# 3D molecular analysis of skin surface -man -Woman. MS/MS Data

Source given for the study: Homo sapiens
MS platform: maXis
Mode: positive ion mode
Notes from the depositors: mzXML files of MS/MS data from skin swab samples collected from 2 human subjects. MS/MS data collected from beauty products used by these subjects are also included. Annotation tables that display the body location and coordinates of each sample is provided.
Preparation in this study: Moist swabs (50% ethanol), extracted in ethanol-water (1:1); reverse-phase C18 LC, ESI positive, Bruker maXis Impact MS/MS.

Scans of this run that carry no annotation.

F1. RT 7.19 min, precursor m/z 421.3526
# Product m/z, I(rel)
421.3502, 100
419.2706, 20
414.7719, 18
381.2082, 18
377.3171, 18
365.2500, 22
311.2947, 19
305.0832, 19
268.2409, 22
240.1627, 23
239.1473, 47
239.0314, 22
227.2404, 31
133.0822, 20

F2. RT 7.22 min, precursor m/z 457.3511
# Product m/z, I(rel)
457.3497, 100
401.1900, 6
384.2878, 8
383.2858, 8
352.3580, 6
290.1127, 7
276.2725, 7
265.1988, 7
239.9861, 7
231.2075, 8
217.1922, 7
163.1121, 7
107.0825, 6
105.0636, 7

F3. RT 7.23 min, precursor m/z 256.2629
# Product m/z, I(rel)
256.2617, 100
253.0328, 8
234.8955, 3
234.8315, 2
234.8071, 7
234.7827, 4
234.2737, 6
222.8626, 9
177.1362, 11
177.1018, 10
171.0940, 11
163.1450, 8
95.0824, 10

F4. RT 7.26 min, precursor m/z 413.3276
# Product m/z, I(rel)
411.3363, 100
396.4005, 83
370.2525, 68
351.2492, 59
339.2449, 64
338.3386, 71
335.8868, 64
311.2817, 62
287.8759, 83
199.1302, 61
141.1594, 57
133.0303, 71
113.0553, 74
102.0861, 54

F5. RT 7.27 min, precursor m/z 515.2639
# Product m/z, I(rel)
515.2610, 100
513.6095, 5
513.4175, 7
513.3542, 17
493.3070, 6
483.3158, 5
482.3123, 7
476.3499, 6
441.3201, 5
412.2582, 5
411.3577, 5
397.2847, 5
303.2259, 5
199.1247, 5

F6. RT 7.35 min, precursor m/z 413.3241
# Product m/z, I(rel)
413.3234, 100
411.3530, 17
411.2979, 6
411.2452, 6
405.7951, 7
369.1741, 7
325.3112, 6
322.9250, 6
313.1774, 8
262.1290, 6
181.1182, 6
149.1382, 9
144.0710, 8
127.1093, 6

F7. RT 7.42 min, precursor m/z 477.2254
# Product m/z, I(rel)
477.2258, 100
475.2045, 6
474.3113, 11
458.6707, 7
457.3632, 6
442.3668, 8
438.8245, 6
414.2289, 7
401.4611, 6
390.1736, 6
303.1743, 9
169.1888, 6
134.9957, 6
107.0763, 6

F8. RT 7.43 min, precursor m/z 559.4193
# Product m/z, I(rel)
559.4141, 100
557.5700, 9
557.2966, 9
556.3040, 9
548.9479, 12
499.1993, 9
480.3896, 9
479.3947, 10
475.0223, 10
352.2016, 8
243.1658, 10
193.0832, 9
166.0583, 10
131.0843, 9

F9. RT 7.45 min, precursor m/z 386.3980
# Product m/z, I(rel)
386.3972, 100
384.3074, 8
384.1855, 11
383.2664, 8
369.3865, 13
368.3853, 15
350.3778, 7
338.3443, 18
326.1481, 8
321.3036, 9
223.7878, 7
189.0452, 7
151.9536, 7
117.0645, 8

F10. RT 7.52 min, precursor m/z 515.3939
# Product m/z, I(rel)
515.3898, 100
513.3536, 79
511.3977, 7
456.3078, 14
455.3095, 16
439.2805, 11
399.2964, 8
398.2690, 11
397.2735, 46
343.2581, 7
289.0389, 7
288.2039, 10
259.1335, 9
121.0948, 7

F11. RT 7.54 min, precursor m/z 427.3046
# Product m/z, I(rel)
427.3018, 100
425.2788, 13
425.1263, 5
391.3224, 6
385.2068, 5
384.1880, 23
377.0930, 5
339.3330, 5
339.3195, 8
319.1847, 6
286.0764, 6
277.1035, 5
245.2994, 6
206.1532, 5

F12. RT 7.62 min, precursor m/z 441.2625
# Product m/z, I(rel)
439.3186, 100
426.3784, 34
409.7815, 34
389.3092, 34
367.2837, 32
352.7396, 33
341.2886, 39
323.2300, 44
304.9719, 34
227.1824, 34
191.1771, 44
189.1682, 32
163.1502, 38
111.0416, 40

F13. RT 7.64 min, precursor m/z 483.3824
# Product m/z, I(rel)
483.3760, 100
481.8272, 10
481.3725, 12
481.3047, 8
481.2523, 8
443.2751, 10
410.2929, 8
407.2913, 8
384.2600, 7
381.3282, 8
346.9661, 8
306.1857, 7
195.1125, 9
123.0407, 8

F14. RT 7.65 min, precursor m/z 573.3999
# Product m/z, I(rel)
573.3954, 100
571.6843, 9
571.4042, 12
559.9944, 12
555.1426, 9
552.9924, 10
552.6649, 7
552.3047, 7
539.3288, 7
529.6635, 8
527.4435, 13
514.9815, 8
509.3429, 10
199.1219, 7

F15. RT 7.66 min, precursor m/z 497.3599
# Product m/z, I(rel)
497.3581, 100
495.3332, 34
494.5627, 24
494.3529, 36
479.4088, 21
439.3119, 19
426.2875, 20
425.2897, 20
398.6544, 20
382.2652, 22
377.2161, 19
263.1704, 19
173.0807, 21
162.1069, 23

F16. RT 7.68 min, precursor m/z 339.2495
# Product m/z, I(rel)
339.2484, 100
337.4136, 5
337.2308, 4
337.1979, 8
323.2218, 10
321.3069, 11
287.2655, 8
279.0679, 6
247.7708, 8
227.9840, 2
224.8100, 7
222.2156, 10
161.9348, 8
147.0867, 8

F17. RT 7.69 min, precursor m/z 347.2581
# Product m/z, I(rel)
347.2529, 100
345.2447, 7
345.1449, 6
345.0825, 5
324.1384, 9
310.8032, 7
304.0827, 9
258.2384, 9
255.0534, 7
247.7332, 6
195.1766, 7
184.9034, 6
182.2126, 9
160.1292, 8

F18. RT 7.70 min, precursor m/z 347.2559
# Product m/z, I(rel)
347.2537, 100
345.2336, 5
345.1489, 7
345.0811, 16
313.2569, 5
309.2019, 6
271.8184, 6
250.9984, 6
239.2282, 6
165.8557, 5
151.0912, 4
147.1181, 5
128.1096, 4
100.0416, 5

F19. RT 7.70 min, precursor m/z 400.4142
# Product m/z, I(rel)
400.4141, 100
397.1899, 8
383.3985, 19
382.4019, 25
364.3908, 15
351.8318, 8
339.2071, 9
311.2939, 17
300.1705, 8
283.2630, 10
258.1808, 9
257.1617, 11
171.1462, 10
140.9752, 9

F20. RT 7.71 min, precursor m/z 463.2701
# Product m/z, I(rel)
463.2758, 43
461.3296, 29
460.7954, 25
460.3128, 24
443.1245, 26
427.3692, 25
421.3593, 26
411.7981, 30
384.3578, 31
384.3163, 48
383.3122, 100
341.9579, 24
339.2841, 27
171.0629, 23

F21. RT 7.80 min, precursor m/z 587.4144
# Product m/z, I(rel)
587.4174, 100
585.3923, 38
584.3810, 52
533.3464, 18
441.3453, 17
395.1930, 16
322.7421, 18
301.2035, 16
295.2120, 16
287.1707, 16
275.0891, 18
272.1922, 17
243.1467, 16
133.0785, 16

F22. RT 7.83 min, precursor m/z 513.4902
# Product m/z, I(rel)
511.4003, 33
511.3496, 30
455.3178, 31
431.1785, 22
372.2627, 21
371.2521, 72
354.2531, 43
353.2442, 70
285.2030, 21
257.2450, 93
240.2372, 38
239.2354, 100
159.1157, 22
123.1118, 21

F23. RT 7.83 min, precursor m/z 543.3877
# Product m/z, I(rel)
543.3819, 100
540.3780, 20
421.2690, 19
394.8885, 20
353.1241, 20
334.1749, 20
317.2138, 24
311.1502, 28
294.2092, 22
292.2108, 19
249.2858, 18
237.1057, 20
146.1901, 26
111.0372, 19

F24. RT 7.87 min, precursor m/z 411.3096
# Product m/z, I(rel)
411.3083, 100
409.4067, 20
409.2698, 14
409.1995, 14
394.4353, 18
391.3259, 14
390.7828, 16
378.2180, 17
337.2198, 17
314.2191, 18
265.1339, 21
253.2608, 23
113.0533, 17
109.0998, 18

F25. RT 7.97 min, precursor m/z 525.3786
# Product m/z, I(rel)
525.3771, 83
523.5983, 44
523.3594, 100
522.5961, 35
522.3478, 9
477.5588, 7
410.1241, 7
397.1544, 7
342.3115, 7
270.3179, 7
226.9546, 8
219.1382, 8
198.1069, 7
165.0853, 8

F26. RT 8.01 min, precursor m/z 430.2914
# Product m/z, I(rel)
430.2889, 100
428.3704, 12
427.3453, 9
427.2981, 9
423.3181, 9
411.3538, 10
390.4760, 11
376.7525, 11
361.2936, 9
322.2349, 9
322.1813, 9
307.1859, 12
298.6724, 12
134.9817, 11

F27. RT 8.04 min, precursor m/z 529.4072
# Product m/z, I(rel)
529.4054, 100
527.3867, 14
454.3588, 6
411.9353, 7
397.2691, 6
394.3551, 6
378.3922, 6
340.7518, 6
331.2168, 6
314.9144, 7
296.1465, 6
219.1792, 7
199.1248, 7
177.0806, 6

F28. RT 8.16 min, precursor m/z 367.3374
# Product m/z, I(rel)
367.3370, 100
365.2649, 18
351.3242, 15
301.2091, 15
262.2577, 15
259.2402, 15
208.1379, 18
199.1453, 13
157.0989, 14
145.0988, 16
137.1266, 15
117.0622, 15
106.0695, 14
105.0656, 13

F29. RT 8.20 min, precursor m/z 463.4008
# Product m/z, I(rel)
463.4003, 100
461.3225, 16
419.3790, 17
313.3150, 25
268.2929, 13
240.1515, 15
239.1456, 65
225.2525, 35
217.0748, 15
195.1243, 15
177.1310, 29
151.0961, 14
133.0833, 60
97.0996, 15

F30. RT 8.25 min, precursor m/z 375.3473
# Product m/z, I(rel)
373.3419, 26
373.2755, 42
373.1612, 30
353.2217, 22
315.1723, 4
313.3132, 42
305.9142, 26
295.1850, 57
225.2487, 41
184.8790, 25
162.0893, 33
151.0938, 100
133.0833, 35
114.1011, 53
